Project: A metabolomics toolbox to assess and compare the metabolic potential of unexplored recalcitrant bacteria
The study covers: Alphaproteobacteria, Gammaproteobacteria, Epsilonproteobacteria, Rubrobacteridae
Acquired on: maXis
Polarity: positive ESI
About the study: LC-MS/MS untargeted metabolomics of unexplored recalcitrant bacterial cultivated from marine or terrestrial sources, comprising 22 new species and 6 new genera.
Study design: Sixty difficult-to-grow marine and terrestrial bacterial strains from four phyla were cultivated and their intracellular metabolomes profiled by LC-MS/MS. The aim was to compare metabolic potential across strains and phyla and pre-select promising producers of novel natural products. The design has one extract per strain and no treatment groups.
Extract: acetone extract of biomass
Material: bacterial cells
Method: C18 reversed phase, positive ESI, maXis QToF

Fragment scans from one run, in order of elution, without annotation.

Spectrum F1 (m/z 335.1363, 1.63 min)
335.1362 (999), 84.0445 (509), 326.1310 (273), 298.1499 (266), 293.1246 (254), 321.1182 (251)

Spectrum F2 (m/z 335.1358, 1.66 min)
335.1364 (999), 84.0445 (916), 321.1187 (280), 124.0068 (236), 327.1256 (205), 293.1219 (205), 298.1509 (191)

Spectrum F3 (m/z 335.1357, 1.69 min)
335.1357 (999), 84.0447 (505), 321.1173 (335), 326.1319 (232)

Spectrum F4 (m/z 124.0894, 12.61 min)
124.0874 (999), 83.0606 (103), 122.0966 (65), 84.9598 (62)

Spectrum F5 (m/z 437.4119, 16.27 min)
379.3692 (999), 380.3729 (290), 98.0969 (277), 437.4106 (74), 72.0811 (49)

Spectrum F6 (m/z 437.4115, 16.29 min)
379.3698 (999), 380.3735 (321), 98.0969 (259), 437.4112 (61), 72.0810 (43), 336.3265 (33), 381.3762 (22)

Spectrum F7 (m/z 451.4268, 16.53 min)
393.3854 (999), 394.3885 (231), 112.1124 (134), 451.4272 (48), 72.0807 (43)

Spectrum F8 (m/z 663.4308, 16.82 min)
663.4308 (999), 136.0615 (127)

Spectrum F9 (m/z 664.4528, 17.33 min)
664.4562 (999), 136.0615 (47)

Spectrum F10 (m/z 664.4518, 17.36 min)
664.4563 (999), 136.0629 (50)

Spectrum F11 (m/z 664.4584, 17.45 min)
664.4565 (999), 136.0617 (54)

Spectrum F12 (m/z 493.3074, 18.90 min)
493.3071 (999), 288.9225 (27)

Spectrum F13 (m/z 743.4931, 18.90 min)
743.4918 (999), 195.0036 (17)

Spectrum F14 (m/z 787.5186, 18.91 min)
787.5184 (999)

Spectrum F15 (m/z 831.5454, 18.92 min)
831.5450 (999), 226.9522 (9), 551.3047 (9)

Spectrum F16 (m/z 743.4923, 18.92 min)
743.4914 (999)

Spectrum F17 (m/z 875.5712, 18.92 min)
875.5709 (999), 595.3309 (10), 667.3529 (6)

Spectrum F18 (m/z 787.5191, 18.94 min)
787.5187 (999), 507.2785 (6)

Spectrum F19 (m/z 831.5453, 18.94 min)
831.5449 (999), 551.3023 (8)

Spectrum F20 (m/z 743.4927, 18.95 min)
743.4919 (999)

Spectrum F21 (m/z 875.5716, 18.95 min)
875.5714 (999), 595.3303 (12), 667.3528 (6)

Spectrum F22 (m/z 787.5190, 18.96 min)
787.5198 (999), 507.2779 (6)

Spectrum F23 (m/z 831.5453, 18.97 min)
831.5462 (999), 551.3041 (11)

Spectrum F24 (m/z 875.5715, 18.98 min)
875.5721 (999), 595.3311 (11)

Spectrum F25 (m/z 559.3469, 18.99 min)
559.3470 (999), 307.2643 (31), 226.9531 (17), 493.3065 (16)

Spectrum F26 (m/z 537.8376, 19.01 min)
537.8347 (999), 265.9634 (51)

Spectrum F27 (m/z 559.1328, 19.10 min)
559.1315 (999), 559.3455 (156)

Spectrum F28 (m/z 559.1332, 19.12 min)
559.1324 (999), 559.3458 (250)

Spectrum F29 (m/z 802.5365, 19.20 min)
802.5408 (999), 184.0723 (67), 309.2789 (54)

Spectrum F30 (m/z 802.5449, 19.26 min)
802.5416 (999), 309.2800 (56), 184.0733 (47)
